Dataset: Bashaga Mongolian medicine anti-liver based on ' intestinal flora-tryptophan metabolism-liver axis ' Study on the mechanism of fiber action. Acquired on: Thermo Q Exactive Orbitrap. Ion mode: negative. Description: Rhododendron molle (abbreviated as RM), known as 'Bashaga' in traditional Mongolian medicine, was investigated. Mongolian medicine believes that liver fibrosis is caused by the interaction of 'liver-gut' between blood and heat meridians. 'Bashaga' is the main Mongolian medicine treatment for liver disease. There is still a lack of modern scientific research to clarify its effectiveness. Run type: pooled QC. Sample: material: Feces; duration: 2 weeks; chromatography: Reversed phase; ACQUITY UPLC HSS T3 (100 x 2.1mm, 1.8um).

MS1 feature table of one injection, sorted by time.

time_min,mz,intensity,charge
12.03,566.2767,1.1e5,-
12.03,250.8916,1.0e5,-
12.03,450.8803,4.9e4,-
12.03,240.9019,4.5e4,-
12.03,243.7985,3.8e4,-
12.06,243.8941,2.2e5,-
12.06,353.2003,1.3e5,-
12.06,505.2634,1.3e5,-
12.06,587.2133,5.3e4,-
12.13,511.2733,8.3e4,1
12.13,322.8939,4.5e4,-
12.13,169.9987,3.5e4,-
12.17,244.8965,3.8e5,-
12.17,397.1687,2.4e5,-
12.17,197.9056,2.2e5,-
12.17,479.1547,1.7e5,-
12.17,121.9983,1.7e5,-
12.17,517.2265,1.6e5,1
12.17,382.2210,1.4e5,-
12.17,142.9228,1.1e5,-
12.17,173.9647,8.8e4,-
12.17,395.1891,7.8e4,-
12.17,241.8987,7.3e4,-
12.17,502.8505,6.3e4,-
12.17,109.9983,5.8e4,-
12.17,793.5786,5.8e4,-
12.17,668.4729,5.8e4,-
12.17,171.0303,5.7e4,-
12.17,587.8270,5.6e4,-
12.17,133.9985,5.1e4,-
12.17,305.9263,4.8e4,-
12.17,137.9742,4.2e4,-
12.17,195.9053,4.2e4,-
12.17,620.8351,2.5e4,-
12.21,244.0012,4.3e4,-
12.21,535.8577,3.6e4,-
12.24,826.7860,1.5e5,-
12.24,243.8890,1.3e5,-
12.24,121.0031,9.4e4,-
12.24,188.9032,7.4e4,-
12.24,198.9036,7.2e4,-
12.24,403.9031,6.2e4,-
12.24,362.7142,6.0e4,-
12.24,390.9039,5.6e4,-
12.24,573.8579,4.8e4,-
12.24,114.0085,4.4e4,-
12.24,402.8954,4.0e4,-
12.24,824.7432,3.9e4,-
12.24,136.0141,3.8e4,-
12.24,193.9340,3.5e4,-
12.24,211.8821,3.4e4,-
12.28,142.9227,1.5e5,-
12.28,475.8814,6.9e4,-
12.28,552.8978,6.2e4,-
12.28,303.8837,5.5e4,-
12.28,107.0237,5.4e4,-
12.28,360.7146,5.1e4,-
12.28,560.8585,4.5e4,-
12.28,180.8896,3.5e4,-
12.28,645.8361,3.2e4,-
12.28,809.7959,3.1e4,-
12.31,656.8313,4.4e5,-
12.31,741.8089,2.6e5,-
12.31,911.7628,1.2e5,-
12.31,146.0349,9.0e4,-
12.31,527.3047,4.8e4,-
12.31,124.9538,4.4e4,-
12.31,163.0252,4.1e4,-
12.31,149.9859,3.4e4,-
12.35,226.9088,2.2e5,-
12.35,356.0473,2.1e5,-
12.35,182.9185,2.0e5,-
12.35,328.0521,1.3e5,-
12.35,203.0204,1.2e5,-
12.35,235.8435,1.2e5,-
12.35,116.0241,1.1e5,-
12.35,184.9140,9.9e4,-
12.35,593.4785,9.2e4,-
12.35,221.0817,8.4e4,-
12.35,144.0192,7.9e4,-
12.35,253.1444,7.4e4,-
12.35,511.3095,6.6e4,-
12.35,346.9303,5.2e4,-
12.35,658.8353,2.6e4,-
12.35,165.9158,2.5e4,-
12.38,327.2903,2.7e5,-
12.38,106.0034,2.4e5,-
12.38,137.0233,2.1e5,-
12.38,115.9152,1.9e5,-
12.38,186.9050,1.4e5,-
12.38,326.8344,1.4e5,-
12.38,132.0191,1.4e5,-
12.38,121.0283,1.2e5,-
12.38,196.0257,1.2e5,-
12.38,199.9011,1.1e5,-
12.38,228.9041,9.4e4,-
12.38,193.0863,9.2e4,-
12.38,218.8760,8.7e4,-
12.38,202.9283,6.1e4,-
12.38,183.9336,5.8e4,-
12.38,207.9140,4.6e4,-
12.38,279.0095,3.2e4,-
12.38,148.0142,2.9e4,-
12.38,237.8389,2.8e4,-
12.38,176.0457,2.5e4,-
12.42,580.9890,1.5e5,-
12.42,582.9854,1.3e5,-
12.42,139.9282,1.0e5,-
12.42,150.9905,7.5e4,-
12.42,131.0351,6.7e4,-
12.42,109.0030,5.4e4,-
12.42,488.8808,5.4e4,-
12.42,145.0507,5.2e4,-
12.42,158.0349,5.0e4,-
12.42,155.0353,4.9e4,-
12.42,179.0354,4.9e4,-
12.42,506.2039,4.8e4,-
12.42,194.0101,4.4e4,-
12.42,172.0143,2.9e4,-
12.46,161.0095,4.1e5,-
12.46,421.2265,4.0e5,1
12.46,226.8298,3.6e5,-
12.46,220.9481,2.3e5,-
12.46,142.9228,1.9e5,-
12.46,469.8859,1.7e5,-
12.46,218.9056,1.5e5,-
12.46,554.8633,1.4e5,-
12.46,199.0255,1.3e5,-
12.46,140.0243,9.4e4,-
12.46,605.4784,9.4e4,-
12.46,519.2418,9.2e4,1
12.46,187.0254,8.7e4,-
12.46,538.3725,8.3e4,-
12.46,118.0033,6.8e4,-
12.46,163.9073,5.6e4,-
12.46,328.8300,5.4e4,-
12.46,574.4554,5.4e4,-
12.46,724.8180,5.3e4,-
12.46,214.9283,4.8e4,-
12.46,363.9873,4.3e4,-
12.49,578.9724,3.6e5,-
12.49,580.9698,3.1e5,-
12.49,159.9181,2.4e5,-
12.49,553.3201,2.3e5,-
12.49,169.0146,2.0e5,-
12.49,245.9041,1.7e5,-
12.49,163.9110,1.7e5,-
12.49,576.9756,1.5e5,-
12.49,177.9076,1.1e5,-
12.49,505.2995,1.1e5,-
12.49,141.0196,1.1e5,-
12.49,573.4518,8.7e4,-
12.49,639.8398,7.8e4,-
12.49,598.5155,6.9e4,-
12.49,145.9177,6.7e4,-
12.49,197.0098,6.7e4,-
12.49,243.9947,5.8e4,-
12.49,582.9460,5.3e4,-
12.49,417.8727,5.3e4,-
12.53,249.9195,1.5e5,-
12.53,166.9342,5.4e4,-
12.53,175.0252,5.2e4,-
12.53,164.0091,4.0e4,-
12.60,409.2048,2.4e5,-
12.60,467.4104,4.8e4,-
12.63,243.8941,1.5e5,-
12.63,456.8389,7.5e4,-
12.63,233.9473,4.0e4,-
12.63,655.7889,3.8e4,-
12.67,157.8999,6.4e4,-
12.67,509.3306,6.0e4,-
12.67,711.7708,4.0e4,-
12.67,996.7391,3.8e4,-
12.71,739.7660,1.3e5,-
12.71,286.8837,6.8e4,-
12.74,484.8337,4.5e5,1
12.74,569.8112,3.0e5,-
12.74,654.7888,2.4e5,-
12.74,218.8244,2.0e5,-
12.74,200.8854,1.9e5,-
12.74,261.8388,1.1e5,-
12.74,824.7430,9.6e4,-
12.74,220.8215,7.4e4,-
12.74,541.8162,6.6e4,-
12.74,400.8563,5.6e4,-
12.74,184.8631,4.4e4,-
12.74,994.6974,4.4e4,-
12.74,805.2139,4.0e4,-
12.74,189.9343,4.0e4,-
12.74,312.8842,3.5e4,-
12.74,506.3023,2.4e4,-
12.78,235.8196,4.0e5,-
12.78,232.8250,1.6e5,-
12.78,237.8167,1.3e5,-
12.78,598.9169,7.3e4,-
12.78,603.4953,5.4e4,-
12.78,909.7194,4.7e4,-
12.78,907.6783,3.3e4,-
12.81,106.0398,4.4e5,-
12.81,187.9283,7.7e4,-
12.85,256.7908,5.9e4,-
12.89,253.7936,3.0e5,-
12.89,153.8675,8.0e4,-
